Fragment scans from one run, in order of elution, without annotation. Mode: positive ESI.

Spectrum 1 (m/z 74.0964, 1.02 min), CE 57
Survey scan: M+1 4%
(74.0964 1000)

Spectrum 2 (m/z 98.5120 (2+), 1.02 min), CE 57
(55.0543 191),(55.9346 236),(56.0496 165),(56.9424 1000),(57.9350 428),(70.0651 183)
(72.9372 499),(87.0042 297),(90.9478 154),(113.9634 171)

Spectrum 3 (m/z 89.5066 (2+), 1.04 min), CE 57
(55.9346 79),(72.9372 367),(75.4962 63),(77.9989 122),(87.0041 761),(96.0094 67)
(99.9481 67),(108.9584 120),(113.9637 1000),(131.9744 270)

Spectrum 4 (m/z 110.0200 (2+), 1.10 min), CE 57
(50.1042 98),(72.9373 147),(77.9990 177),(79.3668 107),(87.0041 1000),(90.9479 123)
(113.9636 494),(116.5453 100),(131.9745 186),(133.9299 97)

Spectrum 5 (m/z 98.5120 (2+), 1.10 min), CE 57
(55.9347 200),(56.9424 1000),(57.9350 182),(72.9371 754),(77.9990 131),(87.0040 829)
(90.9478 209),(104.9072 96),(113.9637 674),(131.9743 173)

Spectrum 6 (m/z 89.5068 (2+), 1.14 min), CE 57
(55.9346 78),(72.9371 349),(75.4960 71),(77.9988 161),(87.0040 873),(96.0092 77)
(99.9480 56),(108.9582 145),(113.9636 1000),(131.9742 386)

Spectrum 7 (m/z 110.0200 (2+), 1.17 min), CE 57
(72.9373 123),(77.9988 188),(87.0041 1000),(90.9477 58),(96.0095 113),(98.5123 64)
(100.2379 42),(113.9637 382),(131.9745 151)

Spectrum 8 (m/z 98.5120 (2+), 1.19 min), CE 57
(55.9346 238),(56.9424 1000),(57.9349 174),(72.9373 643),(77.9986 84),(87.0041 527)
(90.9477 157),(96.0094 87),(113.9635 458),(131.9741 118)

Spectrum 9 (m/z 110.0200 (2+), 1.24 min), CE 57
(56.3811 62),(72.9372 175),(77.9987 146),(87.0041 1000),(90.9476 136),(96.0091 101)
(113.9637 483),(131.9742 221),(188.5768 64),(210.5513 60)

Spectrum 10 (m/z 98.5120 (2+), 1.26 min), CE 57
(55.9347 269),(56.9424 1000),(57.9350 164),(72.9372 716),(87.0040 713),(90.9477 237)
(98.5122 74),(113.9636 454),(131.9741 131),(194.9537 69)

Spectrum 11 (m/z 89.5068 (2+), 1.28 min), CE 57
(55.9346 97),(72.9371 437),(75.4959 74),(77.9988 130),(87.0040 744),(96.0093 77)
(99.9479 81),(108.9583 172),(113.9636 1000),(131.9742 359)

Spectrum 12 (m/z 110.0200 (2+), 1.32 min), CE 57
(72.9371 135),(77.9988 202),(83.1224 43),(85.5034 43),(87.0041 1000),(90.9476 72)
(96.0091 71),(98.5119 65),(113.9636 400),(131.9744 133)

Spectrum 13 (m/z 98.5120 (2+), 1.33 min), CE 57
(55.9346 191),(56.9425 1000),(57.9349 170),(57.9429 74),(72.9371 656),(77.9987 86)
(87.0041 542),(90.9474 183),(113.9637 431),(131.9739 129)

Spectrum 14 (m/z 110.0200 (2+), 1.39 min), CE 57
(72.9371 70),(77.9986 130),(87.0039 1000),(88.5097 56),(90.9475 63),(96.0094 117)
(98.5117 83),(113.9636 479),(114.9139 52),(131.9738 117)

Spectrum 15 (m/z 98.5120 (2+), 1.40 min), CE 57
(55.9345 278),(56.9424 1000),(72.9371 843),(72.9414 148),(77.9990 178),(87.0040 896)
(90.9476 329),(108.9584 117),(113.9637 771),(131.9736 248)

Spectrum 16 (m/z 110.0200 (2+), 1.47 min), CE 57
(59.3818 50),(72.9370 115),(77.9987 194),(87.0040 1000),(87.7418 53),(92.0394 51)
(93.5781 51),(96.0091 106),(113.9636 508),(131.9742 106)

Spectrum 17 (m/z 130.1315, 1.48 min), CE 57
(57.0701 1000),(74.0965 837)

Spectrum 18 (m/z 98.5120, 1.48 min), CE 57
(55.9345 193),(56.9424 1000),(57.9350 90),(57.9431 57),(72.9371 778),(73.9376 40)
(77.9990 97),(87.0040 383),(90.9478 212)

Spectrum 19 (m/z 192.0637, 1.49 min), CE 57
(91.0540 1000),(106.3433 834),(127.9957 723),(140.4985 814)

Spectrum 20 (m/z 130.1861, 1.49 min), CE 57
(57.0701 1000),(74.0965 814)

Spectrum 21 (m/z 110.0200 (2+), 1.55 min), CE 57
(66.4112 67),(72.9372 198),(77.9987 186),(85.7596 62),(87.0041 1000),(96.0091 105)
(98.5119 64),(113.9636 422),(131.9743 161),(159.5948 60)

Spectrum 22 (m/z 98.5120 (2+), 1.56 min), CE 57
(55.9346 231),(56.9424 1000),(57.9352 97),(57.9429 69),(72.9371 884),(73.9377 58)
(87.0041 310),(90.9476 403),(113.9640 319),(131.9744 128)

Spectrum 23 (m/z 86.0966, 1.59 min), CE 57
(69.0700 98),(86.0963 1000)

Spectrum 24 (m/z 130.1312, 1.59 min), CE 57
(53.0024 51),(57.0701 1000),(74.0965 889)

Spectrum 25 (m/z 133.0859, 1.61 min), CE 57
(90.9034 817),(91.9035 830),(106.0652 1000)

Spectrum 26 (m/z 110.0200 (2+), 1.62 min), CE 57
(72.9371 93),(77.9987 173),(87.0041 1000),(90.9477 94),(96.0092 109),(113.9638 413)
(118.6115 46),(131.9745 158),(172.3820 53),(180.5798 51)

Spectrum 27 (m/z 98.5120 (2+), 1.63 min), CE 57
(55.9346 223),(56.9424 1000),(57.9348 88),(57.9429 90),(72.9372 900),(87.0043 273)
(90.9477 288),(108.9581 54),(113.9636 276),(131.9744 105)

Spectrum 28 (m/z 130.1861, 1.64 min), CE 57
(57.0701 1000),(74.0965 857)

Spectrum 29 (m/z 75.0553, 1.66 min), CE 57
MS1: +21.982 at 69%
(58.0290 1000),(75.0553 274)

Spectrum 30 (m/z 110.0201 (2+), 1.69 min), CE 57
(61.6751 54),(72.9374 93),(75.7980 53),(77.9990 114),(87.0042 1000),(90.9476 53)
(96.0096 63),(98.5124 61),(113.9637 476),(131.9746 115)

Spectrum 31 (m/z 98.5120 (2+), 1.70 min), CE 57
(55.9347 305),(56.9424 1000),(57.9350 140),(72.9371 805),(83.3885 66),(87.0042 433)
(90.9477 454),(98.5121 64),(113.9636 353),(140.7196 71)

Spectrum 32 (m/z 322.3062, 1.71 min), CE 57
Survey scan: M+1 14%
(57.0700 84),(74.0965 61),(130.1590 1000)

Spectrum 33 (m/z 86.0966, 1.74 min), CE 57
(86.0601 469),(86.0964 1000)

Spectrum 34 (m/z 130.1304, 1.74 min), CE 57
(57.0701 1000),(74.0965 930)

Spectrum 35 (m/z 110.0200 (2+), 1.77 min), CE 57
(70.2570 59),(72.9372 198),(77.9987 151),(87.0040 1000),(87.5058 55),(90.9478 120)
(96.0091 123),(113.9638 464),(131.9740 200),(197.1645 62)

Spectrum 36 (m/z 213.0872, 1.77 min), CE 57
(73.0282 901),(88.0755 1000),(127.0723 514)

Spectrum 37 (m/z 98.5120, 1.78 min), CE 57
(50.9817 64),(55.9346 333),(56.9424 1000),(57.9350 179),(57.9429 77),(72.9371 820)
(73.9378 85),(87.0041 397),(90.9475 315)

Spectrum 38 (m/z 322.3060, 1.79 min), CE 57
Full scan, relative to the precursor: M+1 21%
(57.0700 67),(74.0965 52),(130.1590 1000)

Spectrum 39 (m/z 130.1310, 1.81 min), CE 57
(57.0701 1000),(74.0964 837)

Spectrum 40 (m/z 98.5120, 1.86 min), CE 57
(55.9347 162),(56.9425 1000),(57.9349 182),(66.0417 75),(72.9372 935),(87.0038 396)
(90.9477 379)

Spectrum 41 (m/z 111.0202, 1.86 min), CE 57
(78.9994 103),(88.0042 1000),(97.0096 688)

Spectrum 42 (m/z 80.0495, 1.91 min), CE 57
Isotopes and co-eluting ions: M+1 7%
(53.0388 35),(80.0495 1000)

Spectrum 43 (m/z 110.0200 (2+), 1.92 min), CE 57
(55.2509 55),(65.0385 53),(72.9371 89),(77.9988 212),(87.0040 1000),(90.9475 93)
(96.0090 117),(98.5120 89),(113.9638 512),(131.9741 141)

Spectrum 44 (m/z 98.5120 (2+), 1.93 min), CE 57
(55.9347 203),(56.9424 1000),(57.9351 108),(57.9427 86),(67.8704 69),(72.9372 578)
(87.0042 198),(90.9476 274),(113.9634 311),(131.9739 80)

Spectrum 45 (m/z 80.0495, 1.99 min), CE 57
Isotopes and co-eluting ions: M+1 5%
(53.0389 37),(80.0495 1000)

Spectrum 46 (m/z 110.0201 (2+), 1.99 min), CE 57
(55.2572 59),(72.1945 59),(72.9372 144),(77.9989 154),(87.0041 1000),(90.9478 115)
(96.0096 85),(98.5125 67),(113.9637 443),(131.9743 200)

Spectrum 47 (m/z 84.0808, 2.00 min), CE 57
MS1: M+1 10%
(56.0496 742),(84.0806 1000)

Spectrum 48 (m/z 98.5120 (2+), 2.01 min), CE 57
(55.9344 182),(56.9424 1000),(57.9347 211),(72.9371 924),(81.0698 112),(87.0042 429)
(90.9476 384),(104.9040 99),(113.9635 261),(131.9742 162)

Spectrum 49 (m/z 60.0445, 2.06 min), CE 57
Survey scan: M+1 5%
(60.0446 1000),(60.0809 116)

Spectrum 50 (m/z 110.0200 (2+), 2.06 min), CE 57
(70.6825 60),(72.9373 92),(77.9990 165),(87.0041 1000),(90.9478 105),(96.0095 94)
(98.5121 68),(113.9638 438),(131.9745 259),(156.8557 60)

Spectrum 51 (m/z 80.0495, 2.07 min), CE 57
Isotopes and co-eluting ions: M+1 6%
(53.0388 33),(80.0495 1000)

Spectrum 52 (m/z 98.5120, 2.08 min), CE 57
(55.9347 270),(56.9425 955),(57.9352 145),(72.9372 1000),(87.0040 500),(90.9477 347)

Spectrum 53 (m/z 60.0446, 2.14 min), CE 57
(51.7746 11),(56.2628 12),(60.0446 1000)

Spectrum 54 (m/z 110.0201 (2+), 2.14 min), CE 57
(51.7435 67),(72.9373 120),(77.9986 146),(87.0041 1000),(98.5119 84),(113.9636 508)
(116.4716 67),(131.9740 109),(183.3273 63),(192.1864 68)

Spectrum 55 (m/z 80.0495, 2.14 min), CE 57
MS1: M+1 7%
(53.0388 37),(80.0495 1000)

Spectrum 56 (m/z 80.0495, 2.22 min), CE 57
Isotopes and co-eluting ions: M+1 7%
(53.0388 36),(80.0495 1000)

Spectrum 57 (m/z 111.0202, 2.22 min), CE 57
(51.0593 106),(61.9790 99),(88.0043 1000),(97.0096 469)

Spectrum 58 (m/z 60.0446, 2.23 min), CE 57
(53.7038 13),(60.0446 1000)

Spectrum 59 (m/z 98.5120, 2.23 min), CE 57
(55.9346 297),(56.9424 1000),(57.9351 149),(70.0649 137),(72.9371 967),(87.0041 308)
(90.9476 415)

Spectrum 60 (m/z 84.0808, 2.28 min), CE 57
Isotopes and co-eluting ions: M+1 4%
(56.0495 532),(84.0808 1000)

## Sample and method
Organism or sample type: Homo sapiens; Rickettsia parkeri
Acquired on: Thermo Q Exactive HF hybrid Orbitrap
Sample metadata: time: 4 days; treatment: Rickettsia parkeri infection; material: A549 cells; strain: A549; genotype: Rickettsia parkeri & human
Data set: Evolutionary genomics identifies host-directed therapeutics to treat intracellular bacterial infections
